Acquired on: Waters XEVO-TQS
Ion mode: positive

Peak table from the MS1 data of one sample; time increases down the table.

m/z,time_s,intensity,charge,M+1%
621.822,215,1.2e7,-,-
150.296,215,1.1e7,-,-
709.701,215,1.1e7,-,-
487.859,215,1.1e7,-,-
578.362,215,1.1e7,-,-
709.765,215,1.1e7,-,-
534.263,215,1.1e7,-,-
831.375,215,1.1e7,-,-
325.862,215,1.1e7,-,-
489.651,215,1.1e7,-,-
665.729,215,1.0e7,-,-
621.630,215,1.0e7,-,-
710.149,215,1.0e7,-,-
832.911,215,9.8e6,-,-
445.744,215,9.8e6,-,-
445.872,215,9.3e6,-,-
577.594,215,9.1e6,-,-
445.936,215,8.8e6,-,-
358.185,215,8.5e6,-,-
759.561,218,1.5e7,-,-
402.092,218,1.5e7,-,-
622.078,218,1.4e7,-,-
533.943,218,1.4e7,-,-
609.725,218,1.4e7,-,-
831.951,218,1.3e7,-,-
685.379,218,1.3e7,-,-
577.786,218,1.3e7,-,-
685.507,218,1.3e7,-,-
533.815,218,1.3e7,-,-
534.135,218,1.3e7,-,-
760.073,218,1.3e7,-,-
709.893,218,1.2e7,-,-
490.099,218,1.2e7,-,-
621.758,218,1.2e7,-,-
609.469,218,1.2e7,-,-
534.199,218,1.2e7,-,-
665.921,218,1.2e7,-,-
685.059,218,1.2e7,-,-
489.843,218,1.2e7,-,-
609.917,218,1.1e7,-,-
685.251,218,1.1e7,-,-
665.985,218,1.1e7,-,-
757.257,218,1.1e7,-,-
685.187,218,1.1e7,-,-
622.334,218,1.1e7,-,-
533.623,218,1.1e7,-,-
685.571,218,1.1e7,-,-
665.793,218,1.0e7,-,-
446.064,218,1.0e7,-,-
666.241,218,1.0e7,-,-
832.463,218,9.9e6,-,-
760.265,218,9.4e6,-,-
833.103,218,8.8e6,-,-
621.566,218,8.8e6,-,-
430.126,218,8.1e6,-,-
685.315,221,1.4e7,-,-
578.170,221,1.4e7,-,-
578.042,221,1.3e7,-,-
609.661,221,1.3e7,-,-
578.234,221,1.2e7,-,-
610.045,221,1.2e7,-,-
666.113,221,1.2e7,-,-
609.981,221,1.1e7,-,-
577.658,221,1.1e7,-,-
577.722,221,1.1e7,-,-
609.533,221,1.1e7,-,-
666.177,221,1.1e7,-,-
686.019,221,1.1e7,-,-
621.694,221,1.1e7,-,-
832.335,221,1.1e7,-,-
490.163,221,1.0e7,-,-
610.237,221,9.4e6,-,-
533.559,221,9.3e6,-,-
542.263,221,8.6e6,-,-
622.014,225,1.5e7,-,-
534.007,225,1.4e7,-,-
534.071,225,1.4e7,-,-
578.106,225,1.3e7,-,-
621.950,225,1.3e7,-,-
533.751,225,1.3e7,-,-
665.857,225,1.2e7,-,-
666.049,225,1.2e7,-,-
578.298,225,1.2e7,-,-
489.907,225,1.1e7,-,-
710.021,225,1.1e7,-,-
622.270,225,1.1e7,-,-
533.687,225,1.1e7,-,-
489.715,225,1.1e7,-,-
666.305,225,1.0e7,-,-
490.291,225,9.4e6,-,-
460.529,225,7.4e6,-,-
489.971,228,1.3e7,-,-
490.227,228,1.2e7,-,-
750.664,234,7.8e6,-,-
325.798,234,6.0e6,-,-
750.600,234,5.9e6,-,-
485.555,237,8.3e6,-,-
488.435,237,7.6e6,-,-
541.879,237,6.2e6,-,-
798.156,237,5.7e6,-,-
798.860,237,5.4e6,-,-
710.277,240,9.3e6,-,-
488.499,240,7.1e6,-,-
666.433,240,7.0e6,-,-
446.192,240,6.5e6,-,-
489.587,244,6.8e6,-,-
754.056,244,6.8e6,-,-
798.284,244,6.4e6,-,-
542.455,244,6.2e6,-,-
798.412,244,5.3e6,-,-
488.115,247,8.8e6,-,-
117.717,250,1.0e7,-,-
267.745,250,7.7e6,-,-
570.554,256,1.1e7,-,-
570.682,256,1.0e7,-,-
686.531,256,1.0e7,-,-
554.744,259,1.4e7,-,-
554.552,259,1.4e7,-,-
510.773,259,1.1e7,-,-
686.787,259,1.1e7,-,-
642.815,259,1.0e7,-,-
599.036,263,1.0e7,-,-
510.901,263,9.1e6,-,-
181.275,266,8.5e6,-,-
180.506,269,1.3e7,-,-
180.442,269,9.4e6,-,-
534.071,269,8.6e6,-,-
683.651,269,6.9e6,-,-
118.229,272,1.5e7,-,-
181.211,272,1.4e7,-,-
117.717,272,1.2e7,-,-
577.978,272,9.1e6,-,-
267.745,272,7.0e6,-,-
534.391,272,6.5e6,-,-
758.793,272,6.0e6,-,-
117.973,275,1.6e7,-,-
117.653,275,1.2e7,-,-
578.106,275,1.1e7,-,-
117.589,275,9.4e6,-,-
533.879,275,8.6e6,-,-
533.687,275,7.9e6,-,-
666.305,275,6.6e6,-,-
683.523,275,5.9e6,-,-
542.007,275,5.4e6,-,-
117.781,278,1.6e7,-,-
140.311,278,9.7e6,-,-
533.943,278,9.7e6,-,-
534.007,278,9.4e6,-,-
490.163,278,9.4e6,-,-
490.035,278,9.3e6,-,-
577.722,278,8.6e6,-,-
489.971,278,8.5e6,-,-
622.078,278,8.1e6,-,-
362.665,278,8.0e6,-,-
621.758,278,8.0e6,-,-
533.623,278,8.0e6,-,-
533.559,278,7.6e6,-,-
446.064,278,7.6e6,-,-
489.587,278,7.2e6,-,-
490.099,278,6.8e6,-,-
401.708,278,6.8e6,-,-
758.089,278,6.4e6,-,-
262.817,313,1.1e7,-,-
262.881,316,1.1e7,-,-
582.779,316,1.0e7,-,-
262.753,316,1.0e7,-,-
582.907,316,9.2e6,-,-
268.065,316,8.4e6,-,-
459.825,316,8.3e6,-,-
759.113,320,7.3e6,-,-
181.018,323,1.1e7,-,-
570.234,323,8.2e6,-,-
362.985,323,6.5e6,-,-
362.793,323,6.1e6,-,-
487.603,326,1.6e7,-,-
180.890,326,1.2e7,-,-
181.082,326,1.0e7,-,-
181.146,326,1.0e7,-,-
180.570,326,9.1e6,-,-
180.634,326,8.8e6,-,-
460.209,326,8.6e6,-,-
180.506,326,8.4e6,-,-
181.211,326,8.1e6,-,-
459.953,326,6.7e6,-,-
139.607,329,1.4e7,-,-
180.954,329,1.0e7,-,-
487.731,329,8.7e6,-,-
140.247,329,8.2e6,-,-
460.145,329,7.5e6,-,-
180.826,332,1.1e7,-,-
487.667,332,1.1e7,-,-
133.783,332,9.7e6,-,-
133.975,332,9.2e6,-,-
134.103,332,8.2e6,-,-
178.778,332,7.1e6,-,-
133.591,332,7.0e6,-,-
459.633,335,1.6e7,-,-
180.698,335,8.8e6,-,-
133.719,335,7.3e6,-,-
133.655,335,6.8e6,-,-
